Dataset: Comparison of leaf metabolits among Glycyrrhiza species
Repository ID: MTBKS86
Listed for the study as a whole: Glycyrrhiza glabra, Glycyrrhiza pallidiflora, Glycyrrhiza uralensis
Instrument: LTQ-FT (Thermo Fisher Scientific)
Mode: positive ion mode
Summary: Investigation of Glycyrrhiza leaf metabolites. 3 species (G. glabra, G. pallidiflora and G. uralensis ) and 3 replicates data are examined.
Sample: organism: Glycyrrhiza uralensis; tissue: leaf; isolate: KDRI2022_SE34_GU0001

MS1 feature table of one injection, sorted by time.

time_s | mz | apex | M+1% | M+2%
2648 | 308.001 | 5.9e4 | 15 | 79
2648 | 777.404 | 4.0e4 | 47 | -
2648 | 380.032 | 3.9e4 | 20 | 13
2648 | 751.312 | 3.1e4 | 46 | -
2648 | 737.333 | 2.7e4 | 46 | -
2648 | 789.405 | 2.4e4 | - | -
2648 | 861.499 | 2.1e4 | 51 | -
2648 | 812.438 | 1.9e4 | 45 | -
2649 | 772.449 | 1.8e4 | - | -
2652 | 975.518 | 2.2e4 | - | -
2653 | 787.419 | 3.8e4 | - | -
2654 | 235.181 | 2.6e4 | - | -
2656 | 385.219 | 2.9e4 | - | -
2656 | 766.441 | 2.7e4 | 31 | -
2656 | 313.143 | 2.3e4 | - | -
2657 | 385.225 | 6.4e4 | - | -
2657 | 384.207 | 3.4e4 | - | -
2660 | 341.138 | 3.4e4 | - | -
2661 | 709.374 | 6.9e4 | 44 | -
2661 | 765.437 | 6.2e4 | - | -
2661 | 259.092 | 5.4e4 | 12 | -
2661 | 259.095 | 3.6e4 | 18 | -
2661 | 313.143 | 3.3e4 | 27 | -
2661 | 259.099 | 2.9e4 | - | -
2661 | 315.152 | 2.3e4 | 31 | -
2661 | 368.230 | 2.1e4 | - | -
2661 | 788.423 | 2.0e4 | - | -
2661 | 709.361 | 1.7e4 | - | -
2662 | 271.097 | 5.3e4 | 13 | -
2665 | 308.001 | 3.0e4 | - | -
2665 | 342.142 | 2.9e4 | - | -
2665 | 448.217 | 2.6e4 | - | -
2665 | 309.998 | 2.5e4 | - | -
2665 | 311.164 | 2.2e4 | - | -
2665 | 369.168 | 2.0e4 | - | -
2665 | 367.218 | 1.9e4 | - | -
2666 | 384.220 | 5.9e4 | - | -
2666 | 383.205 | 3.4e4 | - | -
2666 | 285.076 | 3.0e4 | - | -
2666 | 380.032 | 2.9e4 | - | -
2668 | 425.232 | 4.2e4 | - | -
2668 | 341.130 | 2.1e4 | 34 | -
2669 | 341.138 | 8.6e4 | 34 | -
2670 | 871.390 | 8.3e4 | 64 | 21
2670 | 369.170 | 7.9e4 | 21 | -
2670 | 763.425 | 7.3e4 | 45 | -
2670 | 308.001 | 7.1e4 | - | -
2670 | 425.233 | 6.8e4 | 35 | -
2670 | 871.422 | 6.5e4 | 64 | 24
2670 | 866.435 | 6.4e4 | 61 | 13
2670 | 801.399 | 6.0e4 | 39 | -
2670 | 866.468 | 5.1e4 | 65 | 25
2670 | 395.222 | 4.8e4 | 24 | -
2670 | 381.206 | 4.8e4 | 28 | -
2670 | 1033.507 | 4.4e4 | 50 | -
2670 | 225.643 | 3.9e4 | 29 | -
2670 | 447.201 | 3.4e4 | 24 | -
2670 | 376.029 | 3.4e4 | - | -
2670 | 225.641 | 3.1e4 | 36 | -
2670 | 463.189 | 2.8e4 | - | -
2670 | 802.261 | 2.6e4 | - | -
2670 | 225.644 | 2.5e4 | 45 | -
2670 | 800.264 | 2.4e4 | - | -
2670 | 1023.030 | 2.3e4 | - | -
2670 | 285.076 | 2.2e4 | - | -
2670 | 1105.647 | 2.1e4 | 106 | -
2670 | 561.379 | 2.1e4 | - | -
2670 | 1102.701 | 2.0e4 | 38 | -
2670 | 301.107 | 1.8e4 | - | -
2672 | 796.443 | 9.3e4 | 52 | 17
2672 | 774.465 | 5.4e4 | - | -
2672 | 225.639 | 4.9e4 | 19 | -
2672 | 779.402 | 3.6e4 | 32 | 16
2672 | 761.406 | 2.9e4 | - | -
2672 | 758.470 | 2.9e4 | 61 | -
2672 | 779.377 | 2.8e4 | 57 | 20
2672 | 796.402 | 2.1e4 | 59 | -
2672 | 1225.625 | 2.1e4 | - | -
2672 | 796.428 | 2.1e4 | - | -
2672 | 753.328 | 2.0e4 | - | -
2673 | 1220.667 | 1.8e4 | - | -
2675 | 311.995 | 2.1e4 | - | -
2676 | 775.468 | 2.2e4 | - | -
2678 | 1018.596 | 7.4e4 | 57 | -
2678 | 1023.551 | 6.7e4 | - | -
2678 | 861.499 | 4.5e4 | 43 | -
2678 | 380.032 | 3.1e4 | - | -
2678 | 235.177 | 3.0e4 | - | -
2678 | 767.308 | 2.4e4 | 37 | -
2678 | 378.025 | 2.1e4 | - | -
2678 | 856.544 | 1.7e4 | - | -
2678 | 792.475 | 1.7e4 | 53 | -
2679 | 776.429 | 3.9e4 | 30 | -
2679 | 376.034 | 2.0e4 | - | -
2681 | 479.280 | 5.6e4 | 39 | -
2681 | 1034.591 | 5.4e4 | 56 | -
2681 | 775.385 | 2.9e4 | - | -
2681 | 775.410 | 2.1e4 | 39 | -
2681 | 677.373 | 2.0e4 | - | -
2681 | 311.995 | 1.9e4 | - | -
2682 | 339.120 | 2.1e4 | - | -
2682 | 672.417 | 1.7e4 | - | -
2684 | 235.181 | 6.1e4 | - | -
2684 | 1123.647 | 1.9e4 | - | -
2684 | 379.039 | 1.8e4 | - | -
2685 | 309.998 | 4.6e4 | - | -
2685 | 1039.547 | 4.4e4 | 59 | 25
2685 | 283.060 | 3.6e4 | - | -
2685 | 339.115 | 3.2e4 | 29 | -
2685 | 355.118 | 2.8e4 | 20 | -
2687 | 384.225 | 7.1e4 | - | -
2687 | 1024.555 | 3.6e4 | 34 | -
2687 | 380.032 | 3.3e4 | 21 | -
2687 | 1007.557 | 2.8e4 | - | -
2688 | 786.465 | 6.4e4 | 36 | -
2688 | 235.181 | 6.0e4 | 17 | -
2688 | 791.379 | 3.0e4 | 30 | -
2688 | 791.405 | 2.3e4 | 24 | -
2688 | 1002.601 | 1.7e4 | - | -
2688 | 786.423 | 1.7e4 | 31 | -
2692 | 779.376 | 2.5e4 | 48 | 13
2694 | 770.470 | 5.5e4 | 37 | -
2694 | 235.177 | 3.2e4 | - | -
2694 | 779.401 | 2.7e4 | - | -
2694 | 377.175 | 1.9e4 | - | -
2696 | 737.333 | 2.6e4 | 41 | -
2696 | 1029.636 | 1.9e4 | - | -
2696 | 869.491 | 1.9e4 | 45 | -
2696 | 904.473 | 1.7e4 | 61 | -
2698 | 904.529 | 9.2e4 | 58 | 20
2698 | 353.269 | 8.3e4 | 20 | -
2698 | 909.484 | 7.8e4 | 56 | 18
2698 | 1046.664 | 7.4e4 | 49 | 18
2698 | 532.329 | 6.1e4 | 27 | -
2698 | 1123.597 | 5.7e4 | 67 | 26
2698 | 515.322 | 5.6e4 | 30 | -
2698 | 308.001 | 5.5e4 | - | -
2698 | 537.284 | 4.2e4 | 39 | -
2698 | 380.032 | 3.8e4 | - | -
2698 | 379.190 | 2.1e4 | 35 | -
2698 | 311.164 | 2.0e4 | - | -
2700 | 881.543 | 3.4e4 | 77 | -
2700 | 781.323 | 2.7e4 | 59 | 25
2702 | 379.191 | 3.5e4 | 22 | -
2702 | 386.131 | 2.4e4 | - | -
2702 | 439.162 | 1.7e4 | - | -
2702 | 875.479 | 1.7e4 | - | -
2704 | 369.133 | 3.2e4 | - | -
2704 | 761.409 | 2.0e4 | 30 | -
2706 | 368.230 | 7.5e4 | 19 | -
2706 | 367.218 | 6.8e4 | 19 | -
2706 | 385.118 | 5.8e4 | 16 | -
2706 | 367.223 | 4.7e4 | 20 | 30
2706 | 329.066 | 4.2e4 | 18 | -
2706 | 496.306 | 2.9e4 | - | -
2706 | 501.262 | 2.4e4 | 33 | -
2708 | 925.478 | 6.8e4 | 48 | 13
2708 | 920.523 | 6.1e4 | 56 | 20
2708 | 308.001 | 5.9e4 | - | -
2708 | 974.580 | 2.5e4 | 71 | -
2708 | 479.264 | 1.9e4 | 42 | -
2708 | 1087.555 | 1.9e4 | 53 | -
2708 | 979.535 | 1.7e4 | 65 | -
2708 | 370.137 | 1.7e4 | - | -
2712 | 309.999 | 4.1e4 | - | -
2713 | 904.528 | 7.8e4 | 55 | 15
2713 | 451.284 | 6.8e4 | - | -
2713 | 609.272 | 2.4e4 | - | -
2713 | 315.159 | 2.4e4 | 25 | -
2713 | 313.071 | 2.2e4 | 27 | -
2713 | 909.428 | 1.7e4 | 49 | -
2715 | 909.483 | 7.8e4 | 53 | 16
2715 | 383.212 | 5.5e4 | 23 | -
2715 | 327.159 | 4.4e4 | 24 | -
2715 | 782.464 | 3.6e4 | 57 | -
2715 | 259.097 | 2.3e4 | - | -
2715 | 377.042 | 2.3e4 | - | -
2715 | 904.474 | 1.8e4 | 54 | -
2716 | 610.285 | 8.4e4 | 17 | -
2716 | 369.124 | 4.3e4 | 23 | -
2716 | 383.227 | 3.7e4 | - | -
2716 | 455.241 | 3.4e4 | 27 | -
2716 | 369.130 | 3.2e4 | - | -
2718 | 313.071 | 4.0e4 | 15 | -
2718 | 450.285 | 2.1e4 | - | -
2718 | 774.465 | 1.9e4 | 35 | -
2721 | 1009.572 | 4.5e4 | 53 | 22
2722 | 380.032 | 3.4e4 | 19 | -
2722 | 1004.617 | 3.0e4 | 62 | -
2725 | 212.595 | 3.0e4 | 31 | -
2725 | 379.190 | 1.7e4 | - | -
2726 | 925.478 | 3.7e4 | - | -
2726 | 451.271 | 3.3e4 | 25 | -
2726 | 801.399 | 3.3e4 | - | -
2726 | 796.428 | 1.7e4 | - | -
2728 | 733.414 | 4.0e4 | 34 | -
2728 | 380.032 | 2.8e4 | - | -
2731 | 235.181 | 5.8e4 | 15 | -
2731 | 888.534 | 5.6e4 | 58 | 18
2731 | 308.001 | 5.4e4 | - | -
2731 | 451.291 | 1.7e4 | 28 | -
2731 | 311.995 | 1.7e4 | - | -
2734 | 400.145 | 1.7e4 | - | -
2736 | 877.443 | 6.9e4 | 46 | 10
2736 | 877.476 | 6.4e4 | 36 | 12
2736 | 861.481 | 6.2e4 | 35 | 11
2736 | 856.544 | 4.6e4 | 25 | -
2736 | 861.450 | 4.1e4 | 44 | 13
2736 | 893.435 | 2.8e4 | 43 | -
2736 | 438.733 | 1.8e4 | 46 | -
2736 | 872.488 | 1.7e4 | 55 | -
2737 | 367.223 | 7.4e4 | 21 | 11
2737 | 872.539 | 6.2e4 | 46 | 14
2737 | 796.444 | 5.4e4 | 57 | 8
2737 | 311.164 | 2.8e4 | - | -
2738 | 399.133 | 7.8e4 | 17 | -
2738 | 343.081 | 7.0e4 | 19 | -
2738 | 643.436 | 3.8e4 | 41 | -
2738 | 802.402 | 1.9e4 | 27 | -
2740 | 235.181 | 3.7e4 | - | -
2740 | 609.256 | 3.6e4 | - | -
2740 | 819.264 | 3.5e4 | 45 | -
2740 | 1007.419 | 2.3e4 | 53 | 26
2740 | 343.073 | 1.7e4 | - | -
2741 | 751.313 | 1.9e4 | 47 | -
2744 | 376.038 | 9.6e4 | - | -
2744 | 773.409 | 6.1e4 | 56 | 15
2744 | 308.001 | 4.6e4 | 14 | -
2744 | 768.454 | 2.2e4 | 47 | -
2747 | 395.222 | 2.5e4 | - | -
2749 | 451.271 | 2.3e4 | - | -
2755 | 380.032 | 2.3e4 | - | -
2755 | 810.902 | 2.0e4 | 51 | -
2759 | 453.191 | 7.4e4 | 24 | -
2759 | 397.238 | 4.0e4 | 19 | -
2759 | 426.264 | 2.4e4 | - | -
2762 | 773.409 | 2.4e4 | 51 | -
2764 | 1018.596 | 5.3e4 | 55 | 21
2764 | 1023.551 | 3.9e4 | 58 | -
2768 | 376.038 | 8.1e4 | - | -
2770 | 1007.557 | 6.5e4 | 53 | 17
2770 | 1002.601 | 5.0e4 | 62 | 24
2770 | 909.483 | 3.3e4 | - | -
2770 | 763.424 | 3.0e4 | 54 | 20
2770 | 758.470 | 1.8e4 | 41 | -
2772 | 861.499 | 4.6e4 | 50 | 18
2772 | 856.544 | 2.3e4 | 43 | -
2774 | 395.222 | 3.8e4 | 19 | -
2774 | 747.430 | 3.5e4 | 32 | 11
2774 | 991.561 | 2.8e4 | 54 | 21
2774 | 451.271 | 1.9e4 | 28 | -
2774 | 918.589 | 1.9e4 | - | -
2776 | 845.504 | 4.4e4 | 63 | 18
2776 | 986.607 | 2.2e4 | 57 | -
2776 | 435.289 | 2.2e4 | - | -
2776 | 840.549 | 2.1e4 | 45 | -
2778 | 235.180 | 5.1e4 | - | -
2780 | 875.478 | 3.8e4 | 64 | -
2780 | 380.032 | 2.3e4 | - | -
2782 | 376.038 | 7.8e4 | - | -
2782 | 425.196 | 6.7e4 | 13 | -
2782 | 775.385 | 3.4e4 | 36 | -
2782 | 870.523 | 3.4e4 | 40 | -
2782 | 770.430 | 2.3e4 | 33 | -
2783 | 235.181 | 5.3e4 | - | -
2783 | 904.529 | 3.2e4 | 67 | 18
2783 | 775.409 | 2.6e4 | 23 | -
2785 | 854.528 | 2.9e4 | 48 | -
2787 | 754.475 | 9.5e4 | 51 | 13
2787 | 557.384 | 3.3e4 | 24 | -
2787 | 719.437 | 2.7e4 | 72 | -
2787 | 754.437 | 2.4e4 | 49 | 13
2787 | 380.032 | 2.3e4 | - | -
2787 | 754.461 | 2.3e4 | 45 | -
2787 | 701.426 | 2.2e4 | 41 | -
2788 | 759.392 | 7.1e4 | 54 | 12
2788 | 759.416 | 6.0e4 | 60 | 13
2788 | 409.190 | 3.3e4 | 34 | -
2790 | 859.483 | 5.6e4 | 53 | -
2791 | 859.466 | 1.8e4 | 54 | -
2795 | 235.178 | 2.9e4 | 24 | -
2795 | 383.222 | 1.8e4 | - | -
2796 | 773.409 | 5.0e4 | 51 | -
2802 | 439.162 | 3.8e4 | 27 | -
2804 | 383.113 | 1.7e4 | - | -
2806 | 308.001 | 3.8e4 | - | -
2808 | 872.539 | 7.1e4 | 40 | 11
2808 | 877.443 | 3.2e4 | 44 | 12
2808 | 877.476 | 2.9e4 | 35 | 10
2808 | 872.521 | 2.3e4 | 49 | 11
2808 | 872.488 | 2.1e4 | 46 | 16
2810 | 843.488 | 1.7e4 | - | -
2816 | 861.449 | 5.7e4 | 52 | 14
2816 | 856.494 | 3.2e4 | 46 | 10
2816 | 413.303 | 2.8e4 | 23 | -
2816 | 451.285 | 2.8e4 | 26 | -
2816 | 430.736 | 1.8e4 | 48 | -
2818 | 861.481 | 5.4e4 | 52 | 11
2818 | 856.525 | 2.7e4 | 37 | 10
2818 | 423.168 | 2.5e4 | 21 | -
2821 | 757.414 | 8.8e4 | 36 | 12
2821 | 235.181 | 3.8e4 | 20 | -
2821 | 752.459 | 2.1e4 | 40 | -
2823 | 308.001 | 3.6e4 | - | -
2823 | 309.999 | 2.5e4 | - | -
2825 | 376.038 | 6.1e4 | 22 | -
2825 | 875.478 | 2.0e4 | 57 | -
2827 | 840.549 | 5.7e4 | - | -
2827 | 380.032 | 1.9e4 | - | -
2831 | 309.999 | 2.2e4 | - | -
2833 | 451.284 | 4.8e4 | 12 | -
2835 | 845.456 | 3.7e4 | 51 | 14
2835 | 841.552 | 3.3e4 | 26 | -
2835 | 845.487 | 2.7e4 | 70 | 23
2835 | 452.288 | 2.4e4 | - | -
2837 | 763.425 | 4.1e4 | 44 | 13
2837 | 454.194 | 2.2e4 | - | -
2838 | 453.191 | 7.9e4 | 28 | -
2842 | 859.483 | 6.7e4 | 55 | -
2842 | 859.434 | 1.8e4 | 51 | -
2844 | 235.181 | 4.6e4 | - | -
2860 | 376.038 | 7.6e4 | 18 | -
2860 | 1125.686 | 5.5e4 | - | -
2860 | 235.177 | 2.5e4 | - | -
2862 | 235.181 | 4.2e4 | 17 | -
2862 | 854.528 | 4.0e4 | 54 | 10
2862 | 308.001 | 4.0e4 | - | -
2862 | 747.393 | 3.7e4 | 26 | 6
2862 | 747.417 | 3.2e4 | 23 | -
2862 | 742.438 | 2.3e4 | 43 | -
2862 | 742.461 | 2.2e4 | 44 | 10
2862 | 380.032 | 2.0e4 | - | -
2864 | 763.425 | 5.6e4 | 49 | -
2864 | 758.470 | 3.6e4 | 58 | 15
2864 | 844.492 | 3.4e4 | - | -
2864 | 707.437 | 2.0e4 | 46 | 17
2872 | 843.488 | 8.3e4 | - | -
2874 | 843.441 | 2.6e4 | - | -
2874 | 838.533 | 2.3e4 | 48 | 17
2876 | 843.471 | 2.5e4 | - | -
2876 | 1124.648 | 1.8e4 | - | -
2882 | 376.038 | 5.8e4 | - | -
2882 | 413.303 | 5.2e4 | 24 | -
2882 | 380.032 | 1.7e4 | - | -
2886 | 847.502 | 2.6e4 | - | -
2888 | 842.564 | 5.8e4 | 38 | 11
2888 | 847.472 | 2.3e4 | 46 | 16
2888 | 863.515 | 1.7e4 | 42 | -
2892 | 643.254 | 1.8e4 | 32 | -
2892 | 1251.515 | 1.7e4 | 82 | 43
2894 | 861.499 | 6.1e4 | 46 | 12
2894 | 643.213 | 4.8e4 | 40 | 14
2894 | 1285.475 | 4.7e4 | 107 | 72
2894 | 665.223 | 4.6e4 | 29 | 12
2894 | 856.544 | 4.0e4 | 38 | 12
2897 | 621.271 | 4.5e4 | 43 | -
2897 | 843.488 | 2.9e4 | 37 | -
2901 | 882.544 | 3.3e4 | 46 | 11
2901 | 905.468 | 2.2e4 | 58 | -
2901 | 842.548 | 2.1e4 | - | -
2901 | 898.539 | 2.0e4 | 40 | -
2903 | 887.499 | 2.7e4 | 49 | 18
2907 | 235.181 | 4.7e4 | - | -
2909 | 905.489 | 7.3e4 | 49 | -
2909 | 900.533 | 4.8e4 | 52 | 14
2909 | 841.473 | 3.8e4 | 44 | -
2910 | 376.038 | 6.5e4 | 19 | -
2910 | 235.180 | 5.3e4 | 14 | -
2910 | 779.457 | 4.5e4 | 34 | -
2910 | 774.501 | 1.7e4 | 40 | -
2912 | 845.456 | 3.5e4 | 51 | -
2912 | 787.500 | 2.0e4 | 47 | -
2914 | 235.181 | 3.7e4 | 20 | -
2914 | 845.487 | 3.2e4 | 73 | -
2914 | 840.532 | 2.5e4 | 60 | -
2914 | 840.501 | 2.2e4 | 55 | 10
2916 | 859.483 | 2.9e4 | 61 | -
2919 | 1002.601 | 2.9e4 | 57 | -
2919 | 1008.560 | 2.1e4 | - | -
2925 | 1123.647 | 2.4e4 | - | -
2933 | 376.039 | 5.5e4 | - | -
2933 | 235.181 | 4.7e4 | - | -
2933 | 841.473 | 1.9e4 | 45 | 89
2934 | 843.488 | 8.3e4 | 40 | 10
2934 | 771.505 | 6.3e4 | 37 | 12
2934 | 824.554 | 5.4e4 | 44 | 11
2934 | 829.463 | 4.6e4 | 48 | 11
2934 | 725.448 | 3.7e4 | - | -
2934 | 609.452 | 3.0e4 | 36 | -
2936 | 829.492 | 3.7e4 | 50 | 13
2936 | 1007.557 | 2.9e4 | - | -
2936 | 843.440 | 2.3e4 | 39 | 6
2943 | 413.303 | 7.6e4 | 27 | -
2943 | 803.617 | 3.0e4 | 50 | 23
2943 | 413.291 | 2.0e4 | 18 | -
2943 | 563.395 | 1.7e4 | - | -
2945 | 748.433 | 4.1e4 | 28 | 8
2945 | 747.417 | 3.4e4 | 19 | 10
2945 | 747.393 | 3.2e4 | 28 | 9
2945 | 742.461 | 3.1e4 | 42 | -
